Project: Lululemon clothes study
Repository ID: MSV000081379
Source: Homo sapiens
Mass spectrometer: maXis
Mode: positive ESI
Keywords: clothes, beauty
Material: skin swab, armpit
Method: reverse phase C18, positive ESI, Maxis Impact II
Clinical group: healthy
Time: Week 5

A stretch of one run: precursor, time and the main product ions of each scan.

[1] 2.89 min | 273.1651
strong (>30%): 273.1679
medium (5-30%): 267.1631 267.0394 266.9255 264.0506 263.0677 255.1945 253.0536 247.0651 241.1578 236.0623 231.9891 225.0800 221.1623 219.0439 217.1470 199.1226 189.0905 185.0512 185.0295 181.0510 157.0119 152.0485 151.0360 149.0552 147.0850 142.0876
weak (<5%): 255.1627 248.1996

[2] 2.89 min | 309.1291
strong (>30%): 309.1325
medium (5-30%): 307.1516 303.0238 296.0856 291.2056 286.0730 266.0835 258.0530 249.1238 248.0459 237.0210 234.9835 223.0856 219.0233 209.1143 209.0221 199.0636 197.2414 189.1316 181.0504 181.0179 167.0694 149.0965 139.0324 127.1101 109.0243
weak (<5%): 261.8450

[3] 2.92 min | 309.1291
strong (>30%): 309.1297 307.1521 291.1475 290.1418 289.1288 287.0972 227.1547 217.0760 207.0512 205.0758 201.0207 200.9924 199.0041 191.0862 181.0408 162.0169 151.0748 151.0356
medium (5-30%): 297.1104 293.1929 277.1562 276.0202 263.0833 231.1067 208.9986 189.0134 177.9918 167.0643 162.0369 147.0629 144.0118 142.9955 139.1072 135.1035 123.0452 116.0177

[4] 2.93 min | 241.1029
strong (>30%): 241.1059
medium (5-30%): 222.1103 222.0242 221.9293 207.1398 205.1126 176.0573 160.0756 153.0269 121.1000 105.0701

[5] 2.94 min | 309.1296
strong (>30%): 309.1308 181.0484
medium (5-30%): 307.1780 307.1443 306.3564 296.0126 293.1756 293.0835 293.0255 291.1520 290.1369 288.0729 283.0519 280.8983 271.0119 268.0548 267.0678 263.0539 260.9875 252.1012 249.1091 249.0811 239.0634 229.0072 193.0151 189.0789 187.1179 181.0199 172.1238 167.0461 164.0099 141.0966 130.0475 129.1271 117.0882 109.0988

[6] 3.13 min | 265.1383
strong (>30%): 265.1410
medium (5-30%): 249.1508 249.1164 245.0656 235.1329 235.1115 231.1041 227.0530 209.1199 207.1604 207.1117 206.1184 198.1204 197.1266 195.1130 193.1595 190.0583 189.0493 183.0975 175.0050 163.1062 162.1057 148.1132 125.0616 123.1205 121.0434 111.0800 111.0380 102.9702 99.0792

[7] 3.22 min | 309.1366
strong (>30%): 309.1345 291.1341
medium (5-30%): 307.1538 293.1765 292.1384 291.1953 291.0824 275.2008 274.0919 273.1662 273.1201 272.8799 272.1665 269.0641 256.8323 253.0864 251.1196 247.1653 244.0007 238.9133 235.0903 209.1085 186.0575 183.0680 175.0710 169.0577 152.1123 151.1143 127.1123 113.0533
weak (<5%): 155.9108

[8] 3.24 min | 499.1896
strong (>30%): 499.1903
medium (5-30%): 497.2526 497.1761 496.6810 487.0857 480.9868 477.1081 469.9485 459.1791 437.2658 428.0771 413.6720 400.0947 383.0947 353.1747 345.1407 343.1083 309.1451 299.1636 297.1519 283.1464 281.1412 258.0751 257.0683 237.1066 229.0499 211.0740 197.0426 194.0878 193.0875 184.0743 174.0657 165.0909 150.0974 143.0219 119.0490

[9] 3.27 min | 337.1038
strong (>30%): 337.1039
medium (5-30%): 335.1942 327.1525 321.0540 320.8971 320.1590 318.3087 317.0699 313.1213 295.0169 274.1904 274.0586 268.0064 266.0863 243.1394 237.1187 233.0789 231.1402 225.1155 224.0977 215.0242 201.0547 193.0736 174.0919 160.2018 158.0815 123.0519 95.0843

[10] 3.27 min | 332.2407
strong (>30%): 332.2445 314.1158 295.1845 264.0113 259.0035 242.1219 233.1732 233.0759 213.2058 181.0476 181.0176 179.0003 171.1431 151.0357 149.0603 137.0457 135.1164 113.0574
medium (5-30%): 330.2322 315.1509 315.0201 313.1284 312.9029 310.0735 299.0807 298.0106 285.0663 276.9542 241.9701 238.9315 232.0676 230.9919 226.1835 185.0834 141.0873 133.0996

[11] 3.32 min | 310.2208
strong (>30%): 298.0829 294.9143 294.2137 291.2017 290.9333 286.0692 285.0865 283.0759 283.0223 273.1001 263.1804 263.0398 259.1318 258.0782 235.0900 233.1885 215.0797 212.9152 212.0994 210.0914 201.0011 193.1539 191.0699 187.9992 184.0283 179.1016 176.9837 176.1264 175.1340 175.1103 161.1359 131.0489 123.0409 120.0419 117.0936 101.0573

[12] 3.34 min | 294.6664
strong (>30%): 293.1662 293.1447 293.0361 283.0858 277.1520 267.0681 261.1842 253.1352 253.1081 251.1349 248.1363 222.0601 212.0616 191.1413 181.0872 179.0460 177.0287 162.0826 162.0189 158.1165 145.0149 125.0615 123.0419 121.1002 116.0188 107.0844 95.0473 83.0947 83.0820 78.0173 76.0215
medium (5-30%): 277.1637 169.0962 163.0216 101.0933 85.0256

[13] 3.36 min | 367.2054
strong (>30%): 367.2107 251.1276
medium (5-30%): 365.2417 365.1880 365.1469 358.8488 349.1952 349.0106 341.1568 310.1756 310.1195 309.1626 298.0729 293.1429 291.1681 286.0864 278.9600 274.0754 272.9523 252.1194 247.1089 239.0303 223.0966 209.0998 205.1247 196.0489 195.0418 185.0782 184.0744 183.0933 181.0794 173.0844 168.0752 166.8279 161.0931 113.0554

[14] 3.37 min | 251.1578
strong (>30%): 251.1597
medium (5-30%): 241.0977 234.9498 230.0005 217.1322 216.9444 209.0969 209.0768 204.9536 198.9342 154.9772 149.1378 126.9888 117.0218 101.0554 99.0455

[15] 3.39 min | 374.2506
strong (>30%): 374.2540 153.0819
medium (5-30%): 355.8869 340.8891 340.1761 334.9403 331.2149 331.0518 321.1266 317.1066 310.2009 298.1836 297.1735 274.0695 272.1671 270.8841 239.0832 229.1169 228.0210 222.1412 219.0532 217.1298 217.0858 201.1119 199.1736 189.1703 185.0813 169.0802 168.0704 167.0727 143.9431 142.0950 139.1102 117.0867 99.0831 85.0397

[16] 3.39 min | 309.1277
strong (>30%): 309.1315 143.1128
medium (5-30%): 307.1953 293.2079 291.1518 290.0722 289.1368 284.1938 276.0247 275.0793 271.1037 248.1248 247.1627 234.0263 213.0903 196.0633 179.0329 175.1557 173.0955 171.0813 135.0787 127.0789 96.0522 85.0673

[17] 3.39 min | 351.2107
strong (>30%): 349.1951 349.1568 343.0693 333.2006 333.1350 330.9431 321.0517 313.0062 305.0663 303.1666 293.1737 293.1396 291.1212 283.1674 283.0869 277.1110 276.9486 268.0889 259.1135 251.0855 235.0877 231.1289 223.0920 221.0414 213.1252 202.0733 181.0852 179.0862 164.0236 154.0864 150.1467 101.0517 97.0600 79.0501
medium (5-30%): 150.9237

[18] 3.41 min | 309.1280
strong (>30%): 309.1287 179.0529 162.0187
medium (5-30%): 307.1870 299.9016 291.1581 275.2010 275.1617 275.0755 270.9262 269.1656 261.9031 257.0655 247.0777 245.1532 239.1845 211.0252 181.0823 179.0726 173.0559 156.0801 151.0483 144.1001 137.0973 134.1127 127.0765 119.0818 108.0327 93.0717 91.0654 76.0390 76.0269

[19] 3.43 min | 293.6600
strong (>30%): 179.0469 162.0212 116.0184
medium (5-30%): 274.1712 272.1634 261.1228 258.1701 241.1596 212.9882 211.0995 182.1101 181.1600 179.0192 177.0409 169.1070 166.1265 163.1216 162.1121 145.0680 144.0982 144.0101 132.0633 131.0811 127.0495 121.1027 121.0640 119.0854 101.0595 99.0814 85.0273 76.0236

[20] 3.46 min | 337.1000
strong (>30%): 337.1049
medium (5-30%): 335.2349 335.1776 335.0645 335.0125 318.2879 315.1054 308.1622 303.2353 301.1685 295.2021 291.1206 288.8992 279.1130 265.1014 245.0751 242.9132 240.1895 237.0700 236.1357 231.0982 212.1374 212.0620 209.0250 206.8969 205.0848 184.0636 169.0681 130.0661 95.0262
weak (<5%): 277.1005

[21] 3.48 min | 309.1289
strong (>30%): 309.1303
medium (5-30%): 307.1190 300.2116 299.0774 298.9259 297.7907 288.0735 284.1257 275.1609 273.1758 273.0310 265.1354 262.1315 253.0956 238.1257 225.1185 218.0280 202.9398 196.0821 179.0505 177.0209 164.1633 156.0748 155.0440 139.1097 127.0740 107.0845 105.0703 85.0266

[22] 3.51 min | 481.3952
strong (>30%): 481.4012
medium (5-30%): 479.2703 437.0113 422.2220 422.1238 421.4653 409.2369 407.9005 374.0784 372.0052 369.9875 368.8851 352.0681 350.1873 342.2657 337.0568 327.1818 318.9384 305.1004 290.2242 282.0854 281.1530 272.0647 267.1530 253.0959 251.1007 207.1032 197.1155 192.0762 183.0896 155.0963 149.0624 140.1452 109.0992 109.0701 97.0657

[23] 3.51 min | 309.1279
strong (>30%): 309.1312 162.0199
medium (5-30%): 307.1736 300.2188 297.1900 291.2429 291.1987 273.2025 266.0250 259.1770 259.1033 256.1434 253.1403 251.1260 251.0912 239.1135 234.0837 233.1720 227.1072 211.0231 192.0872 189.0248 184.0771 181.1947 179.0517 171.1095 165.1013 155.0690 144.1125 144.0145 105.0705 97.9940 97.0990

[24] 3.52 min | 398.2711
strong (>30%): 381.2546 380.1695 379.1373 366.1135 365.2109 357.1119 348.8358 348.1035 339.1184 337.2214 336.1142 292.1374 265.1519 263.0354 251.0628 249.1134 240.0876 237.1160 237.0915 227.0562 214.0532 201.0070 191.1366 188.0950 173.1134 155.1062 151.0408 147.1792 147.1019 137.0576 133.0884 130.0934 129.0961 117.0886 103.0754 90.0325

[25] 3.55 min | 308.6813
strong (>30%): 307.1612 293.0862 270.1206 234.0505 187.1160 179.0492 162.0239
medium (5-30%): 291.2194 291.0651 286.0679 278.1227 272.1899 265.0874 261.1484 245.8804 245.0477 233.0370 221.1477 215.0306 209.1548 192.1344 187.1568 181.0502 180.0788 179.0700 170.0615 161.9919 137.0787 133.0425 127.0370 125.0552 122.1064 100.1128 96.0794 85.0259

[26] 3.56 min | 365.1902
strong (>30%): 365.1940 363.1804 357.1123 348.1150 265.0841 206.0873 203.1134 195.0994 181.0770 178.0136 130.0526 123.0832 99.0457
medium (5-30%): 347.3203 347.2164 347.1718 324.9741 321.1655 302.9964 284.1599 279.1633 277.1074 266.0350 263.1293 251.1231 243.0935 233.0765 229.1287 217.0768 209.1145 195.0521 193.0907 175.0739 155.0841 149.0602 104.1052

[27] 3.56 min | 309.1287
strong (>30%): 309.1316 179.0482 162.0219
medium (5-30%): 307.1697 293.2416 287.0745 279.2231 279.1367 275.1351 269.0710 249.1482 247.0850 246.0491 244.1534 229.2011 229.0805 221.1537 210.1063 195.1378 191.0868 182.0511 181.0395 180.0515 178.9874 177.0292 167.0932 167.0751 164.0100 135.1158 116.0138 113.9615 95.0515 93.0660 92.0563 91.0540 85.0285

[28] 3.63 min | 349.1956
strong (>30%): 349.1968 347.1787 347.1454 337.1152 331.1887 321.2186 315.2007 313.2133 313.1604 274.0622 270.8702 262.9803 257.0493 251.1385 247.1339 247.0865 235.0963 231.7858 209.0796 205.0876 185.0348 173.0636 171.0808 170.9975 167.1418 167.0672 165.0859 165.0526 162.0068 147.1167 147.0801 138.0291 135.1130 105.0704
medium (5-30%): 314.1656 147.0608

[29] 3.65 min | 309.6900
strong (>30%): 179.0487 162.0218
medium (5-30%): 308.1169 300.6780 277.2133 274.1909 274.1678 272.0451 268.0721 261.1273 253.0073 251.1229 235.0934 215.1414 196.0796 181.1278 181.0742 180.0412 179.8676 167.1033 164.0233 163.0263 161.1289 149.1281 144.0158 136.1220 135.1224 123.0764 116.0161 103.0350 97.0637 95.0844 93.0679 85.0267 83.0850 79.0517

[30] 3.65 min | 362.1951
strong (>30%): 362.2004 242.0821 141.0912 123.0788 122.0468 122.0246
medium (5-30%): 360.2424 359.3056 345.1670 344.1503 343.1756 343.1203 338.2316 327.1711 325.1857 310.2213 307.1528 305.1387 303.0551 280.9994 270.0124 260.0916 251.0503 249.1131 244.8632 224.1846 223.1749 205.1647 202.0446 191.0261 187.0150 163.0733 158.0943 99.0714 99.0416

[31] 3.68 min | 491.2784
strong (>30%): 491.2850
medium (5-30%): 489.2673 488.8768 488.7711 475.3002 471.2405 450.2448 449.2247 437.1197 426.1844 424.0820 422.4841 421.3959 400.8285 393.1940 384.2108 375.0729 353.0965 351.1570 350.9928 350.8623 327.1422 307.1004 306.1693 293.1732 287.0135 277.0939 261.0657 256.0733 253.0675 249.1103 207.9352 197.1016 169.0940 133.1044 132.0514

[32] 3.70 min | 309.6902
strong (>30%): 179.0487 162.0217
medium (5-30%): 308.1711 308.1414 300.6989 290.2226 286.2048 281.1719 280.1523 273.1789 263.0549 246.0677 234.2301 185.1352 181.0505 180.0473 179.1444 177.0371 176.9894 167.1008 164.0259 163.0225 158.1219 155.1063 154.1010 145.0618 144.0122 141.0924 130.0503 123.0809 116.0137 115.0355 109.1064 95.0853 85.0270 83.0849

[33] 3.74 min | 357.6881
strong (>30%): 184.0731 179.0482 162.0218
medium (5-30%): 343.2451 335.2890 289.0815 271.0568 260.1650 258.1078 244.2244 181.0508 180.0539 155.9205 144.0091 116.0207 104.1055 76.0203
weak (<5%): 357.6893 348.1772 335.2650 268.1629 245.1402 240.1039 186.0790 177.1255 159.1148 149.1278 147.1161 135.1175 121.0674 119.1033 105.0336 99.0779 83.0857

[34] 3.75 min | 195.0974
strong (>30%): 195.0953 179.0695 176.9807 158.9691 153.0912 135.0411
medium (5-30%): 192.0455 167.1107 151.1042 147.0799 105.0336

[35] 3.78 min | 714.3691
strong (>30%): 714.3748 184.0729
medium (5-30%): 712.3627 697.2633 697.1319 695.0827 578.1167 577.6906 536.3369 500.1641 455.0869 425.0659 388.1195 378.1872 359.1615 354.1107 347.1041 343.0901 335.2190 331.1194 324.0870 299.1087 282.0146 276.1692 253.1856 251.1665 249.1004 241.1529 233.0759 185.0778 184.1038 179.0482 172.0640 159.0771 105.1050 104.1074

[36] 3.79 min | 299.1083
strong (>30%): 299.1119
medium (5-30%): 297.1726 290.9505 290.0985 284.1493 282.1755 281.1628 273.0706 264.9799 263.1612 256.1815 255.0512 251.0753 250.0665 247.1714 241.1408 216.9766 211.0485 209.0450 200.1044 193.0959 184.0716 177.0739 157.1116 149.0939 147.1042 144.1794 123.1183 109.0638 99.0415 97.0970 85.0285

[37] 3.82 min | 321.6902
strong (>30%): 321.6915 253.0637 233.1761 230.0272 179.0448 174.1338 166.0054 162.0212 144.1026 116.0150 99.0802 83.0835
medium (5-30%): 320.1837 319.1547 301.1757 284.1872 284.0213 233.1487 185.0805 181.0442 177.0896 173.0764 161.1357 159.1122 143.9997 139.1378 130.0862 101.0572 97.1047 95.0842 85.0283 81.0704 76.0041

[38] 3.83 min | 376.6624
strong (>30%): 376.6628 298.0035 195.0237 104.1059
medium (5-30%): 372.2195 369.1712 368.1121 351.1823 338.0366 327.1162 319.1796 315.2143 308.9101 305.0684 281.2357 281.1924 267.2080 262.9831 261.1037 259.1508 253.1524 253.0035 247.1084 240.1023 239.0544 219.0876 207.1199 204.9703 184.0767 181.9645 181.1193 181.0228 169.0056 162.9458 149.1302 101.0512

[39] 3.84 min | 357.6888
strong (>30%): 184.0730 179.0471 162.0219 104.1058
medium (5-30%): 357.6872 349.6950 348.6884 341.1553 299.1862 269.1689 261.2195 260.1630 258.1089 253.1766 185.0757 181.0413 180.0498 164.0168 163.0211 151.1472 144.0089 116.0140 95.0829 76.0206
weak (<5%): 356.1671 336.1529 333.1531 300.1036 220.1260 185.1153 184.0465 179.1439 144.1048 125.0000

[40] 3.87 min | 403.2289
strong (>30%): 403.2306
medium (5-30%): 401.2345 387.4529 387.2334 387.1956 361.6984 326.1086 319.1727 317.1656 309.0748 301.1576 290.3323 288.1680 277.0801 247.0146 245.1433 239.0792 234.0650 233.0546 213.0924 209.0764 202.0782 197.9969 197.1264 191.0725 189.1094 185.0752 184.0714 181.1542 175.0944 175.0707 163.0730 149.0622 141.0968 121.0257 113.0934
